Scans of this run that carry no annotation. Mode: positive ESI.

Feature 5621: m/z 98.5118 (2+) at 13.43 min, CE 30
55.300|6%, 55.935|11%, 56.943|34%, 57.935|88%, 61.179|5%, 66.870|5%, 68.189|40%, 71.930|9%, 72.938|100%, 79.054|13%, 81.070|33%, 87.004|11%, 90.948|32%, 98.512|8%, 108.958|12%, 111.298|5%, 113.964|27%, 115.964|6%, 116.972|21%, 131.974|14%, 154.990|6%, 166.527|6%

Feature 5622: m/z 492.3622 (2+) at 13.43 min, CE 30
68.433|8%, 87.044|34%, 89.060|25%, 97.423|5%, 99.080|5%, 101.060|6%, 101.096|4%, 115.075|10%, 117.091|100%, 118.094|5%, 133.086|12%, 175.133|43%, 177.112|6%, 195.122|8%, 233.174|20%, 291.216|6%, 349.258|5%, 618.444|8%, 676.483|17%, 734.524|19%, 735.529|6%, 792.564|11%

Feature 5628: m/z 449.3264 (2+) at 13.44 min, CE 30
68.263|6%, 71.086|22%, 73.029|11%, 73.065|4%, 80.055|9%, 85.101|28%, 87.044|16%, 89.060|100%, 102.068|9%, 117.091|8%, 119.085|11%, 124.081|5%, 133.086|56%, 177.112|20%, 199.125|6%, 221.138|11%, 243.151|6%, 362.222|59%, 362.723|18%, 370.735|19%, 371.235|7%, 740.463|11%

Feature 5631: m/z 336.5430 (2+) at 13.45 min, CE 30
103.018|6%, 149.023|13%, 162.993|7%, 175.983|25%, 176.001|20%, 184.988|15%, 185.006|15%, 193.049|8%, 197.996|61%, 198.497|10%, 207.001|14%, 249.528|9%, 250.009|19%, 258.006|5%, 271.506|7%, 272.003|100%, 272.505|25%, 294.017|31%, 294.519|7%, 323.536|31%, 324.037|11%, 344.049|9%

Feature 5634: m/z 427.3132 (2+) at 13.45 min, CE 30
68.046|7%, 71.086|29%, 73.029|10%, 80.055|9%, 85.028|14%, 85.101|30%, 87.044|11%, 89.060|100%, 102.067|7%, 124.081|6%, 133.086|59%, 177.112|22%, 199.125|9%, 221.138|15%, 243.152|7%, 324.326|10%, 340.209|82%, 340.711|22%, 348.722|19%, 349.222|6%, 679.410|6%, 696.435|14%

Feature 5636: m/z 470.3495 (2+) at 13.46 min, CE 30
68.113|11%, 87.044|20%, 89.060|19%, 97.423|5%, 99.080|6%, 101.096|4%, 115.076|10%, 117.091|100%, 118.094|4%, 133.086|15%, 151.096|4%, 175.133|41%, 209.138|6%, 233.174|23%, 291.217|10%, 349.258|4%, 407.299|4%, 632.458|9%, 690.500|12%, 691.502|6%, 748.543|12%, 749.548|6%

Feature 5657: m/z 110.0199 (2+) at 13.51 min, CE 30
60.971|64%, 62.507|54%, 82.188|59%, 97.425|100%, 115.790|59%, 118.122|54%, 157.082|56%, 197.211|56%

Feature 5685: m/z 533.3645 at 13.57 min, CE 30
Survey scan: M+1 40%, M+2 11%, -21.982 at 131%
59.050|1%, 533.365|100%

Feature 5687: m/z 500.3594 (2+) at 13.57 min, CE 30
71.086|27%, 73.029|20%, 73.065|9%, 80.055|11%, 85.101|28%, 87.044|29%, 89.060|100%, 101.060|44%, 102.068|13%, 103.039|11%, 115.075|7%, 117.091|19%, 124.080|7%, 133.086|54%, 177.112|20%, 199.124|12%, 221.138|18%, 277.716|11%, 299.729|10%, 413.255|9%, 421.769|11%, 491.850|8%

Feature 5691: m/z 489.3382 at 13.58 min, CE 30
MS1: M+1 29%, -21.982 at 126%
489.192|1%, 489.221|1%, 489.339|100%, 489.456|1%, 489.487|1%

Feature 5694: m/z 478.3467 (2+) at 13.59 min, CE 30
71.086|31%, 73.029|21%, 80.055|13%, 85.101|34%, 87.044|21%, 89.060|100%, 100.112|11%, 101.060|19%, 102.068|12%, 117.091|10%, 124.080|9%, 133.086|55%, 177.112|26%, 199.125|12%, 221.138|28%, 229.652|12%, 265.164|9%, 277.717|9%, 299.729|12%, 391.243|22%, 399.756|14%, 798.504|8%

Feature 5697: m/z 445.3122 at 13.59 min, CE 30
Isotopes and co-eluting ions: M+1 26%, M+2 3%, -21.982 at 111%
445.184|1%, 445.212|1%, 445.313|100%, 445.442|1%

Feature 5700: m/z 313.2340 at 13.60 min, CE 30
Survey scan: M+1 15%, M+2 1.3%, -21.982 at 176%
313.159|1%, 313.174|1%, 313.235|100%, 313.311|1%

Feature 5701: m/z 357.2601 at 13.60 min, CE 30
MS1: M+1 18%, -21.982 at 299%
357.169|1%, 357.188|1%, 357.261|100%, 357.335|1%, 357.353|1%

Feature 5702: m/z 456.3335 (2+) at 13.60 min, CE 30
71.086|36%, 73.029|23%, 73.065|7%, 80.055|18%, 85.101|34%, 87.044|23%, 89.060|100%, 102.068|14%, 117.091|7%, 124.081|9%, 133.086|56%, 155.099|6%, 177.112|25%, 199.125|11%, 221.138|18%, 243.151|16%, 251.665|6%, 277.716|6%, 369.230|25%, 369.731|9%, 377.744|11%, 754.481|9%

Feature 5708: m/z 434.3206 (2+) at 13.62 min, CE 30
71.086|38%, 73.029|20%, 73.065|8%, 80.055|18%, 85.101|42%, 87.044|21%, 89.060|100%, 102.067|15%, 124.080|9%, 133.086|56%, 155.099|8%, 177.112|28%, 199.125|15%, 221.138|29%, 229.651|8%, 243.151|8%, 265.164|11%, 318.196|7%, 347.217|38%, 347.718|13%, 355.730|11%, 710.452|12%

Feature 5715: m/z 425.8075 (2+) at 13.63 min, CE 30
71.086|38%, 73.029|18%, 80.055|16%, 85.101|42%, 87.044|21%, 89.060|100%, 90.063|7%, 102.068|11%, 103.075|6%, 117.091|9%, 124.080|9%, 133.086|59%, 134.089|7%, 155.099|9%, 163.096|9%, 165.091|6%, 177.112|34%, 199.125|17%, 221.138|30%, 243.151|10%, 347.217|15%, 710.448|7%

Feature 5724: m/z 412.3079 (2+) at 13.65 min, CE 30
59.050|9%, 71.086|51%, 73.029|21%, 80.055|16%, 85.101|52%, 87.044|22%, 89.060|100%, 102.067|17%, 124.081|9%, 133.086|57%, 155.099|8%, 177.112|35%, 199.125|28%, 221.138|26%, 243.151|29%, 251.664|7%, 296.183|6%, 325.204|58%, 325.705|17%, 333.717|9%, 649.400|7%, 666.427|20%

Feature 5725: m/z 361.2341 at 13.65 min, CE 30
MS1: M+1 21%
249.110|1%, 361.235|100%

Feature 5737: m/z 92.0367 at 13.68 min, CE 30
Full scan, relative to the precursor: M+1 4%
52.019|78%, 59.931|54%, 89.002|100%, 89.503|16%

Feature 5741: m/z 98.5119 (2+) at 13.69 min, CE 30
53.930|8%, 55.935|15%, 56.943|41%, 57.935|100%, 68.111|52%, 68.477|9%, 72.938|76%, 74.984|8%, 79.055|12%, 81.070|36%, 90.948|29%, 108.958|10%, 113.964|21%, 116.972|21%, 118.436|8%, 131.974|24%, 161.105|9%

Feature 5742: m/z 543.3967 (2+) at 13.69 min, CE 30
85.101|22%, 86.105|6%, 87.044|21%, 89.060|65%, 90.063|8%, 99.080|7%, 101.060|9%, 115.075|14%, 117.091|100%, 118.094|6%, 133.086|38%, 134.089|6%, 175.133|41%, 177.112|10%, 233.175|15%, 239.149|8%, 526.404|27%, 662.470|6%, 720.511|9%, 778.552|17%, 836.595|15%, 894.637|9%

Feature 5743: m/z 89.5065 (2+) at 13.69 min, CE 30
55.935|5%, 57.935|2%, 68.114|3%, 72.937|29%, 74.998|2%, 75.496|3%, 77.999|3%, 87.004|72%, 87.506|3%, 88.004|2%, 96.009|16%, 97.009|4%, 98.512|25%, 108.958|12%, 110.020|6%, 112.966|3%, 113.964|100%, 115.964|7%, 116.971|4%, 131.974|73%, 133.974|4%, 154.990|24%

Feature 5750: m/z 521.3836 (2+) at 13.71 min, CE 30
87.044|16%, 89.060|20%, 97.426|5%, 99.080|6%, 101.060|6%, 104.107|8%, 115.075|14%, 117.091|100%, 118.094|5%, 133.086|10%, 175.133|35%, 177.112|7%, 184.073|10%, 195.122|5%, 233.175|18%, 253.164|4%, 676.484|9%, 734.528|16%, 735.530|5%, 792.565|17%, 793.570|5%, 850.609|9%

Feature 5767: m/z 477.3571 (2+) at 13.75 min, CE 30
71.086|4%, 85.101|6%, 87.044|20%, 89.060|17%, 99.080|8%, 101.096|5%, 115.075|10%, 117.091|100%, 118.094|4%, 133.086|4%, 175.133|42%, 176.136|5%, 204.153|7%, 233.175|19%, 291.217|8%, 349.258|6%, 460.335|4%, 460.833|5%, 646.472|9%, 704.515|12%, 705.515|4%, 762.556|8%

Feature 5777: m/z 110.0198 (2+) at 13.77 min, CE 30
52.149|86%, 61.449|78%, 67.445|76%, 69.884|94%, 75.305|79%, 97.424|100%, 113.628|86%, 182.010|85%

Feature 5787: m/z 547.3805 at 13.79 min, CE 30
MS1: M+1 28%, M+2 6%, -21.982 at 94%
60.932|1%, 547.381|100%

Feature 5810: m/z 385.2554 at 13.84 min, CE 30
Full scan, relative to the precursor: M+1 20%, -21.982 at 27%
327.250|2%, 385.256|100%

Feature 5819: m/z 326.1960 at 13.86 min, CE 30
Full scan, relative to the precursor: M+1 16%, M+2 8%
98.984|9%, 153.003|9%, 155.019|19%, 171.014|100%, 172.014|3%, 178.035|2%, 194.030|5%, 219.087|3%, 221.102|10%, 237.097|39%, 238.098|3%, 260.112|2%, 285.170|7%, 303.181|88%, 304.183|8%, 326.196|2%

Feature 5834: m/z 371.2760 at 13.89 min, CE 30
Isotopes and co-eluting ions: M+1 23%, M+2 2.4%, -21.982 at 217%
371.180|1%, 371.276|100%, 371.375|1%

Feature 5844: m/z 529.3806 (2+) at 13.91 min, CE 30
80.055|15%, 85.101|62%, 87.044|69%, 89.060|100%, 99.117|7%, 101.060|11%, 102.067|12%, 103.075|8%, 115.075|6%, 117.091|20%, 124.080|9%, 131.070|8%, 133.086|64%, 141.164|14%, 177.112|23%, 221.139|10%, 228.146|7%, 284.725|6%, 421.770|7%, 450.791|7%, 842.532|34%, 843.532|10%

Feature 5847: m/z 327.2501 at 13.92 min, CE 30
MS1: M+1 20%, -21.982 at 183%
98.984|1%, 327.250|100%

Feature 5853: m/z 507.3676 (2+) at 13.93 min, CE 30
71.086|51%, 73.029|20%, 80.055|13%, 85.101|65%, 87.044|41%, 89.060|100%, 99.117|8%, 102.068|13%, 103.075|7%, 117.091|7%, 124.080|9%, 133.086|57%, 141.164|11%, 146.094|7%, 177.112|21%, 221.139|9%, 228.146|7%, 391.242|6%, 428.777|6%, 781.484|8%, 798.506|28%, 799.510|8%

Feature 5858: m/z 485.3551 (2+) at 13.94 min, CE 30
71.086|63%, 73.029|22%, 80.055|14%, 85.101|74%, 87.044|29%, 89.060|100%, 99.117|9%, 102.067|16%, 103.075|7%, 124.080|11%, 133.086|61%, 141.164|12%, 177.112|22%, 206.133|7%, 221.138|9%, 228.146|10%, 369.230|12%, 398.250|11%, 406.765|8%, 737.454|9%, 754.479|30%, 755.482|10%

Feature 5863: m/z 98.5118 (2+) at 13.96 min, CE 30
55.935|11%, 56.943|41%, 57.935|100%, 68.271|29%, 68.275|63%, 72.938|97%, 79.054|17%, 81.070|42%, 85.143|11%, 87.004|15%, 90.948|40%, 91.099|12%, 98.512|11%, 113.963|14%, 121.801|10%, 131.974|16%

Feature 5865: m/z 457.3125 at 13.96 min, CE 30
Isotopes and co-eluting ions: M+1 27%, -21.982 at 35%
57.070|1%, 71.086|1%, 85.101|1%, 89.060|1%, 133.086|1%, 193.050|1%, 227.201|1%, 256.264|1%, 440.356|1%, 457.313|100%

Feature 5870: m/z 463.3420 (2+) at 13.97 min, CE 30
71.086|63%, 73.029|22%, 80.055|15%, 85.101|69%, 87.044|24%, 89.060|100%, 99.117|8%, 102.067|15%, 124.081|12%, 133.086|57%, 141.164|9%, 177.112|24%, 206.133|10%, 221.139|10%, 228.146|8%, 250.159|9%, 347.217|13%, 376.238|19%, 384.751|8%, 693.427|8%, 710.453|24%, 711.457|8%

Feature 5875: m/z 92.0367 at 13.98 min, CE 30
52.019|54%, 59.931|29%, 68.386|100%, 74.664|21%, 89.002|51%

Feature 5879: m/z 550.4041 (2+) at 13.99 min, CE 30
87.044|13%, 89.060|23%, 97.426|5%, 99.080|8%, 101.060|12%, 101.096|6%, 115.075|13%, 117.091|100%, 118.094|5%, 133.086|7%, 175.133|49%, 195.123|6%, 233.175|23%, 291.216|9%, 349.258|5%, 541.891|6%, 676.482|6%, 734.521|10%, 792.566|17%, 793.576|7%, 850.605|16%, 908.647|5%

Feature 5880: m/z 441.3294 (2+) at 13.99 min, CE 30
71.086|62%, 73.029|18%, 80.055|15%, 85.101|66%, 87.044|22%, 89.060|100%, 99.117|7%, 102.067|14%, 103.075|7%, 124.080|12%, 133.086|58%, 141.164|8%, 177.112|22%, 206.133|6%, 221.138|7%, 228.146|13%, 243.152|6%, 325.204|13%, 354.225|23%, 354.726|8%, 649.401|9%, 666.427|19%

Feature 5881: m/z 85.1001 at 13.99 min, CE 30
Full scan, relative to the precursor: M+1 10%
59.636|29%, 64.331|23%, 66.097|24%, 68.375|100%, 69.194|22%, 81.431|24%

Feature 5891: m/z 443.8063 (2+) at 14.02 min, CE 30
68.600|12%, 71.086|52%, 85.101|71%, 89.060|33%, 97.425|6%, 103.075|11%, 133.086|22%, 141.164|7%, 166.090|7%, 177.112|7%, 188.102|6%, 210.116|8%, 239.137|9%, 254.142|11%, 265.189|7%, 309.215|7%, 336.195|6%, 365.215|11%, 671.382|100%, 672.383|27%, 729.424|30%, 730.425|10%

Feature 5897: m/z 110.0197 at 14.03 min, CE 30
50.561|100%

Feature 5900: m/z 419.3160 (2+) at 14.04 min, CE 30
59.050|25%, 71.086|76%, 73.029|20%, 80.055|17%, 85.101|79%, 87.044|25%, 89.060|100%, 99.117|9%, 102.067|17%, 133.086|55%, 141.164|10%, 177.112|27%, 206.133|13%, 221.138|15%, 228.146|10%, 250.159|15%, 303.191|20%, 332.212|38%, 332.713|10%, 605.374|12%, 622.401|22%, 680.443|11%

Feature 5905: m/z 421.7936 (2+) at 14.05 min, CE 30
59.050|26%, 68.160|14%, 71.086|100%, 85.101|95%, 89.060|38%, 99.117|13%, 103.039|11%, 103.075|12%, 133.086|20%, 141.163|14%, 166.090|7%, 177.112|10%, 188.103|7%, 210.117|7%, 232.130|10%, 261.150|7%, 314.182|10%, 343.204|14%, 627.356|96%, 628.359|25%, 685.396|31%, 686.398|12%

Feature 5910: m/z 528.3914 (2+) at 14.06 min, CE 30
87.044|18%, 89.060|32%, 97.425|7%, 99.080|10%, 101.060|19%, 101.096|7%, 115.075|22%, 117.091|100%, 133.086|25%, 151.096|6%, 157.122|6%, 175.133|50%, 206.057|9%, 233.175|25%, 291.216|10%, 349.260|8%, 407.300|6%, 508.074|9%, 690.499|10%, 748.538|12%, 806.586|14%, 864.617|7%

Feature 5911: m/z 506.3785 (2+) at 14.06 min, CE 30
71.086|5%, 85.101|5%, 87.044|12%, 89.060|20%, 99.080|7%, 101.060|7%, 101.096|6%, 115.075|15%, 117.091|100%, 118.094|5%, 175.133|45%, 204.153|6%, 233.175|24%, 291.217|11%, 349.259|6%, 407.301|5%, 646.472|5%, 704.514|11%, 705.519|4%, 762.556|10%, 763.554|4%, 820.597|5%

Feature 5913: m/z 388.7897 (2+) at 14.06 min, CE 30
57.070|62%, 59.050|26%, 71.086|66%, 73.029|23%, 80.055|14%, 85.101|58%, 87.044|24%, 89.060|100%, 102.067|17%, 124.081|9%, 133.086|56%, 146.093|7%, 155.099|8%, 177.112|33%, 184.119|6%, 199.125|15%, 206.132|6%, 221.138|11%, 228.146|14%, 281.177|8%, 310.198|8%, 578.376|6%

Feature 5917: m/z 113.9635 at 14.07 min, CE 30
55.030|17%, 64.539|16%, 68.344|100%, 85.780|18%, 90.066|20%, 97.423|35%, 97.429|34%, 102.633|16%, 111.609|18%

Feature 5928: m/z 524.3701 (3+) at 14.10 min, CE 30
125.000|6%, 184.073|100%, 185.077|2%, 341.305|2%, 506.360|10%, 524.371|79%

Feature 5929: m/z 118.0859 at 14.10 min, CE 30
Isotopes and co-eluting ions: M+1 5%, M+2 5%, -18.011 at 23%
53.562|17%, 55.725|18%, 56.445|19%, 56.809|22%, 60.833|19%, 68.308|100%, 86.235|23%, 96.767|19%, 97.425|67%, 101.987|25%, 106.882|22%

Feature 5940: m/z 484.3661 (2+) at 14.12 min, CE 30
68.091|10%, 71.086|22%, 85.101|26%, 87.044|13%, 89.060|35%, 99.080|6%, 101.060|9%, 103.075|6%, 108.086|6%, 115.075|15%, 117.091|100%, 118.094|5%, 133.086|24%, 175.133|45%, 177.112|8%, 204.154|8%, 233.175|22%, 291.217|9%, 313.272|5%, 467.346|16%, 696.439|8%, 718.525|6%

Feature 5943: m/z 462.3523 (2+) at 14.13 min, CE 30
71.086|10%, 85.101|10%, 87.044|15%, 89.060|13%, 99.080|11%, 108.085|8%, 115.075|12%, 117.091|100%, 118.094|5%, 133.085|8%, 175.133|58%, 204.154|10%, 233.174|31%, 262.194|8%, 291.216|12%, 349.258|5%, 407.300|9%, 445.326|8%, 599.435|5%, 657.477|5%, 674.509|6%, 732.543|6%

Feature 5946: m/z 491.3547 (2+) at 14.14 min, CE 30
87.044|2%, 89.060|5%, 97.423|5%, 101.060|100%, 102.063|3%, 115.076|2%, 117.091|9%, 133.086|5%, 175.133|4%, 217.143|2%, 233.174|2%, 690.501|4%, 748.537|3%

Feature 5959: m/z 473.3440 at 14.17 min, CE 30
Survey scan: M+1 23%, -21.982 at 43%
68.048|1%, 473.345|100%

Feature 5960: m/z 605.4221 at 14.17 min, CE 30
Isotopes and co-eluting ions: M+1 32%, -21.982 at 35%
59.050|1%, 605.423|100%

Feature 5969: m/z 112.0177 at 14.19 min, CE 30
51.257|16%, 54.417|16%, 58.103|14%, 63.257|15%, 68.039|100%, 68.043|34%, 97.421|26%, 97.428|60%

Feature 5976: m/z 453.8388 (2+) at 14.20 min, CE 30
71.086|42%, 85.101|46%, 87.044|48%, 89.060|62%, 99.080|16%, 101.096|9%, 108.086|25%, 115.075|20%, 117.091|100%, 133.086|38%, 137.107|13%, 141.163|8%, 157.122|11%, 166.128|7%, 175.133|59%, 177.112|7%, 204.154|11%, 233.175|30%, 239.149|14%, 291.216|12%, 297.190|14%, 437.347|41%

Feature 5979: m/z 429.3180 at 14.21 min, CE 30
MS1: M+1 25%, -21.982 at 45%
165.091|1%, 429.318|100%

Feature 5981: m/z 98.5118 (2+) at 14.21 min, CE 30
56.943|37%, 57.935|100%, 68.121|95%, 72.938|92%, 80.260|13%, 81.070|46%, 90.948|35%, 113.964|17%, 116.972|27%, 119.057|12%, 127.835|12%, 131.974|22%, 133.634|14%, 151.150|12%

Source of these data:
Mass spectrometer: Thermo Scientific Q Exactive Plus
